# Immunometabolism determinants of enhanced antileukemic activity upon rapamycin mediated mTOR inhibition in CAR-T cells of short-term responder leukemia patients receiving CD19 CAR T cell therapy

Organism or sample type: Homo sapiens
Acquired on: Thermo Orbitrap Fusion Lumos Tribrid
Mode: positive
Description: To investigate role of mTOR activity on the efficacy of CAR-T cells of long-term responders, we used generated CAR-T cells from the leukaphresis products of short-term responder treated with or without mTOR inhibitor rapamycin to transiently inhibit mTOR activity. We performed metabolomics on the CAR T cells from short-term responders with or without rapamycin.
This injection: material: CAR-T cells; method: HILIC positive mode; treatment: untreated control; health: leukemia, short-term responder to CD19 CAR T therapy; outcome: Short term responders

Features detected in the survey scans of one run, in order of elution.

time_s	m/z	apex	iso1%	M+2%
3	223.064	4.8e5	-	-
3	157.975	4.8e5	-	-
3	228.232	4.4e5	-	-
3	187.225	4.2e5	-	-
3	163.133	3.9e5	-	-
3	106.086	3.6e5	-	-
3	336.326	3.6e5	-	-
3	136.022	3.5e5	-	-
3	214.988	3.4e5	-	-
3	159.970	3.0e5	-	-
3	321.315	2.8e5	-	-
3	250.178	2.7e5	-	-
3	158.154	2.4e5	-	-
3	153.063	2.3e5	-	-
3	185.115	2.2e5	-	-
3	121.101	2.2e5	-	-
3	175.985	2.1e5	-	-
3	299.062	2.0e5	-	-
3	316.188	2.0e5	-	-
3	169.086	2.0e5	-	-
3	126.136	2.0e5	-	-
3	109.065	1.8e5	-	-
3	163.907	1.7e5	-	-
3	137.096	1.7e5	-	-
3	81.070	1.7e5	-	-
3	337.105	1.6e5	-	-
3	340.358	1.6e5	-	-
3	281.051	1.5e5	-	-
3	98.975	1.5e5	-	-
3	121.084	1.5e5	-	-
3	685.435	1.5e5	-	-
3	194.118	1.4e5	-	-
3	215.126	1.4e5	-	-
3	195.138	1.3e5	-	-
3	629.196	1.3e5	-	-
3	273.168	1.3e5	-	-
3	116.071	1.3e5	-	-
3	155.107	1.2e5	-	-
3	237.112	1.2e5	-	-
3	267.121	1.2e5	-	-
4	130.159	1.1e6	-	-
4	100.076	9.0e5	-	-
4	140.002	8.6e5	-	-
4	271.014	8.1e5	-	-
4	103.131	6.6e5	-	-
4	311.185	5.5e5	-	-
4	207.124	4.6e5	-	-
4	276.196	4.2e5	20	-
4	114.091	4.0e5	-	-
4	310.236	3.4e5	-	-
4	333.167	2.8e5	-	-
4	266.173	1.8e5	-	-
4	290.215	1.7e5	-	-
4	329.157	1.7e5	-	-
4	221.117	1.5e5	-	-
4	293.174	1.4e5	-	-
4	341.157	1.3e5	-	-
4	255.122	1.3e5	-	-
4	89.060	1.2e5	-	-
4	295.152	1.2e5	-	-
4	334.186	1.2e5	-	-
4	172.133	1.1e5	-	-
5	81.045	4.9e5	-	-
5	226.180	3.6e5	-	-
5	333.973	2.2e5	-	-
5	708.511	2.1e5	48	-
5	240.967	1.5e5	-	-
5	109.076	1.4e5	-	-
5	311.147	1.3e5	-	-
5	165.091	1.2e5	-	-
5	281.994	6.2e5	21	-
5	148.060	2.6e5	-	-
6	121.966	4.8e5	-	-
6	92.037	4.2e5	-	-
6	139.988	3.3e5	-	-
6	300.989	3.1e5	-	-
6	311.968	2.5e5	-	-
6	396.979	2.2e5	31	-
6	107.086	2.0e5	-	-
6	209.117	1.4e5	-	-
6	142.035	1.2e5	-	-
6	373.963	1.1e5	-	-
7	165.983	2.8e5	-	-
7	168.983	2.6e5	-	-
7	202.994	1.8e5	-	-
7	181.033	1.7e5	-	-
7	258.978	1.3e5	-	-
8	200.997	7.9e5	-	-
8	81.045	7.0e5	-	-
8	141.983	1.3e5	-	-
8	355.952	1.2e5	-	-
9	98.984	4.6e5	-	-
9	158.012	3.9e5	-	-
9	183.062	2.2e5	-	-
9	318.191	1.6e5	-	-
9	348.070	1.9e5	-	-
9	196.004	1.4e5	-	-
10	155.974	1.1e5	-	-
11	81.045	7.4e5	-	-
11	165.051	5.1e5	-	-
11	200.023	2.4e5	-	-
11	108.081	1.5e5	-	-
11	94.065	1.2e5	-	-
12	184.073	1.5e5	-	-
12	175.119	1.2e5	-	-
12	80.131	1.2e5	-	-
12	138.091	5.1e5	-	-
12	154.977	1.5e5	-	-
12	154.005	1.2e5	-	-
14	121.966	9.4e5	-	-
14	144.977	2.0e5	-	-
14	103.131	7.4e5	-	-
15	454.425	2.0e5	-	-
16	121.966	1.1e6	-	-
18	103.955	1.2e6	-	-
18	130.159	1.2e6	-	-
18	123.964	6.2e5	-	-
18	105.954	5.1e5	-	-
18	125.071	3.3e5	-	-
18	199.180	1.9e5	-	-
18	115.075	1.7e5	-	-
18	164.007	1.4e5	-	-
18	102.132	1.3e5	-	-
18	203.220	1.1e5	-	-
19	81.045	7.6e5	-	-
19	97.076	4.3e5	-	-
19	100.076	7.0e5	-	-
19	102.131	1.3e5	-	-
19	388.254	1.3e5	-	-
21	130.159	1.2e6	-	-
21	247.094	1.0e6	-	-
22	290.269	1.9e5	-	-
23	103.131	8.1e5	-	-
24	144.977	2.3e5	-	-
24	97.040	1.8e5	-	-
25	139.123	6.4e5	-	-
25	246.110	1.5e5	-	-
26	81.045	7.3e5	-	-
26	100.076	6.7e5	-	-
27	103.131	8.9e5	-	-
28	137.071	1.4e5	-	-
28	128.107	1.4e5	-	-
28	218.154	1.2e5	-	-
29	125.090	2.0e5	-	-
29	100.112	1.3e5	-	-
29	153.102	1.2e5	-	-
30	144.989	2.7e5	-	-
30	146.987	1.3e5	-	-
31	139.123	6.4e5	-	-
31	122.081	1.4e5	-	-
31	200.128	1.3e5	-	-
32	130.159	1.3e6	-	-
32	210.009	4.1e5	-	-
33	144.975	2.4e5	-	-
33	130.086	2.0e5	-	-
33	138.091	5.4e5	-	-
33	248.097	1.4e5	-	-
34	121.966	1.2e6	-	-
34	103.131	9.4e5	-	-
34	100.076	8.6e5	-	-
34	289.257	4.2e5	-	-
34	79.042	1.5e5	-	-
34	130.159	1.3e6	-	-
34	224.176	1.3e5	-	-
34	167.107	1.1e5	-	-
36	123.964	5.6e5	-	-
36	126.111	3.0e5	-	-
36	211.997	1.4e5	-	-
37	209.154	1.8e5	-	-
37	227.009	1.3e5	-	-
37	113.071	1.1e5	-	-
37	230.140	3.3e5	-	-
39	193.006	1.8e5	-	-
39	99.044	1.5e5	-	-
39	148.097	6.1e5	-	-
39	254.018	2.9e5	-	-
39	198.149	2.6e5	-	-
39	397.963	1.6e5	-	-
39	337.143	1.5e5	-	-
39	183.102	1.3e5	-	-
40	220.170	1.8e5	-	-
40	152.071	1.5e5	-	-
40	548.327	1.5e5	-	-
40	139.123	6.5e5	-	-
41	81.045	6.9e5	-	-
41	211.993	3.9e5	-	-
41	111.080	2.1e5	-	-
41	102.131	1.5e5	-	-
41	100.076	7.6e5	-	-
41	99.055	2.3e5	-	-
42	123.080	6.2e5	-	-
42	123.117	1.9e5	-	-
43	228.020	6.0e5	-	-
43	124.076	1.8e5	-	-
43	231.124	1.4e5	-	-
43	468.389	1.3e5	-	-
43	180.102	1.3e5	-	-
43	270.243	1.2e5	-	-
43	210.113	1.2e5	-	-
43	97.065	3.9e5	-	-
43	310.918	1.9e5	-	-
44	123.964	7.3e5	-	-
44	81.045	6.8e5	-	-
44	415.212	2.8e5	-	-
44	187.957	2.1e5	-	-
44	103.131	9.3e5	-	-
44	250.025	5.8e5	-	-
44	274.274	3.0e5	-	-
44	230.004	2.7e5	-	-
44	251.185	2.0e5	-	-
44	153.091	1.3e5	-	-
44	432.238	1.2e5	-	-
44	212.991	1.2e5	-	-
45	244.191	2.7e5	-	-
45	179.118	2.1e5	-	-
45	254.024	1.6e5	-	-
45	196.144	1.5e5	-	-
45	336.202	1.3e5	-	-
46	139.123	6.5e5	-	-
46	352.321	2.4e5	-	-
46	102.131	1.4e5	-	-
46	280.190	1.2e5	-	-
46	137.065	3.0e5	-	-
46	179.107	1.3e5	-	-
46	354.337	1.3e5	-	-
46	335.010	1.3e5	-	-
46	75.100	1.2e5	-	-
47	253.021	1.1e6	-	-
47	551.631	1.6e5	-	-
47	157.170	1.6e5	-	-
48	100.076	7.6e5	-	-
49	272.186	1.2e5	-	-
49	330.264	2.2e5	-	-
49	208.999	2.2e5	-	-
49	186.994	1.3e5	-	-
50	103.131	9.1e5	-	-
50	169.966	1.6e5	-	-
50	142.123	1.3e5	-	-
50	166.097	7.5e5	-	-
50	144.973	1.3e5	-	-
50	364.142	1.3e5	-	-
51	222.149	1.6e5	-	-
51	211.997	1.2e5	-	-
51	232.998	3.1e5	-	-
51	126.972	1.3e5	-	-
51	258.206	1.3e5	-	-
51	452.394	1.3e5	-	-
53	191.154	1.7e5	-	-
54	84.064	1.3e5	-	-
54	440.267	1.7e5	-	-
55	279.093	2.5e5	-	-
56	151.096	3.0e5	-	-
56	256.176	1.4e5	-	-
56	137.059	1.1e5	-	-
56	420.238	1.6e5	-	-
57	492.323	9.9e5	30	-
57	105.954	6.6e5	-	-
57	145.979	4.2e5	-	-
57	185.959	4.0e5	-	-
57	419.235	2.8e5	-	-
57	235.913	2.7e5	-	-
57	363.172	1.5e5	-	-
57	146.973	1.5e5	-	-
58	300.202	1.8e5	-	-
58	131.162	1.8e5	-	-
58	685.435	1.2e5	-	-
58	721.506	6.9e5	-	-
58	213.113	1.9e5	-	-
58	283.175	1.8e5	-	-
58	344.228	1.7e5	-	-
59	519.138	1.3e6	49	28
59	612.183	1.2e6	-	-
59	355.070	7.1e5	32	-
59	698.498	7.1e5	62	-
59	299.062	6.3e5	-	-
59	322.078	4.5e5	-	-
59	248.059	4.3e5	-	-
59	634.650	3.7e5	-	-
59	445.120	3.3e5	-	-
59	281.051	3.2e5	-	-
59	415.037	3.1e5	-	-
59	170.118	2.9e5	-	-
59	355.284	2.7e5	-	-
59	656.581	2.2e5	-	-
59	438.379	2.1e5	-	-
59	368.425	2.0e5	-	-
59	482.405	2.0e5	-	-
59	776.231	1.6e5	60	-
60	70.924	7.1e5	-	-
60	628.195	3.6e5	51	-
60	702.214	2.2e5	-	-
60	147.977	1.7e5	-	-
60	72.816	4.8e5	-	-
60	391.284	4.4e5	-	-
60	159.326	3.9e5	-	-
60	266.925	3.4e5	-	-
60	416.268	3.4e5	-	-
60	268.923	3.0e5	-	-
60	71.034	3.0e5	-	-
60	159.329	2.9e5	-	-
60	555.175	2.0e5	-	-
60	107.060	1.8e5	-	-
61	371.101	1.2e6	35	24
61	72.815	9.7e5	-	-
61	393.086	6.5e5	-	-
61	682.363	4.5e5	-	-
61	678.331	3.0e5	-	-
61	297.082	2.8e5	-	-
61	653.442	2.1e5	-	-
61	147.984	1.1e6	-	-
61	163.582	2.7e5	-	-
61	277.191	2.0e5	-	-
62	548.301	1.3e6	45	-
62	391.251	6.2e5	-	-
62	554.176	3.0e5	-	-
62	118.065	2.8e5	-	-
62	429.089	2.1e5	-	-
62	397.201	8.6e5	25	-
62	579.167	3.4e5	-	-
62	598.270	2.4e5	-	-
63	413.230	1.3e6	27	-
63	421.233	9.7e5	36	-
63	653.300	9.4e5	-	-
63	385.346	7.8e5	-	-
63	659.287	7.6e5	46	-
63	741.400	7.3e5	-	-
63	263.128	6.6e5	-	-
63	355.224	5.9e5	-	-
63	564.295	5.8e5	-	-
63	443.277	5.6e5	-	-
63	460.293	5.5e5	-	-
63	686.323	5.4e5	-	-
63	383.331	4.5e5	-	-
63	472.340	4.2e5	-	-
63	547.269	3.6e5	-	-
63	772.359	3.3e5	-	-
63	233.915	3.2e5	-	-
63	99.812	2.9e5	-	-
63	163.075	2.7e5	-	-
63	596.193	2.7e5	-	-
63	191.154	2.6e5	-	-
64	670.327	9.6e5	28	-
64	674.462	9.4e5	53	-
64	628.602	7.1e5	-	-
64	413.196	6.6e5	44	-
64	427.235	6.2e5	-	-
64	323.185	5.9e5	-	-
64	646.613	5.2e5	-	-
64	627.285	5.1e5	-	-
64	331.146	3.3e5	-	-
64	621.275	3.0e5	-	-
64	602.587	2.8e5	-	-
64	321.242	2.8e5	-	-
64	237.185	2.4e5	-	-
64	531.408	1.9e5	-	-
64	123.080	9.0e5	-	-
64	540.534	8.8e5	-	-
64	398.342	8.0e5	-	-
64	690.308	5.7e5	-	-
64	111.080	5.2e5	-	-
64	121.101	4.7e5	-	-
64	256.227	4.3e5	-	-
64	321.315	3.3e5	-	-
64	340.358	3.3e5	-	-
64	147.117	3.1e5	-	-
64	170.154	2.8e5	-	-
64	75.927	2.3e5	-	-
64	137.096	1.9e5	-	-
65	163.148	1.2e6	-	-
65	364.342	7.7e5	-	-
65	181.159	7.4e5	-	-
65	264.269	7.1e5	-	-
65	543.342	6.9e5	-	-
65	209.177	6.3e5	-	-
65	193.159	5.9e5	-	-
65	211.169	5.7e5	-	-
65	347.316	5.4e5	-	-
65	175.148	5.1e5	-	-
65	131.086	4.7e5	-	-
65	254.212	4.4e5	-	-
65	162.009	4.0e5	-	-
65	536.504	3.9e5	-	-
65	449.149	3.8e5	-	-
65	128.107	3.2e5	-	-
65	149.132	2.7e5	-	-
65	729.388	2.5e5	-	-
65	109.065	2.2e5	-	-
65	408.368	1.2e6	-	-
65	81.070	9.5e5	-	-
65	109.101	9.2e5	-	-
65	337.201	8.5e5	-	-
65	133.101	8.3e5	-	-
65	319.284	8.3e5	-	-
65	336.311	7.7e5	-	-
65	391.342	6.8e5	29	-
65	492.478	6.7e5	47	-
65	518.493	6.4e5	-	-
65	227.164	6.2e5	-	-
65	369.336	5.8e5	-	-
65	394.353	5.3e5	-	-
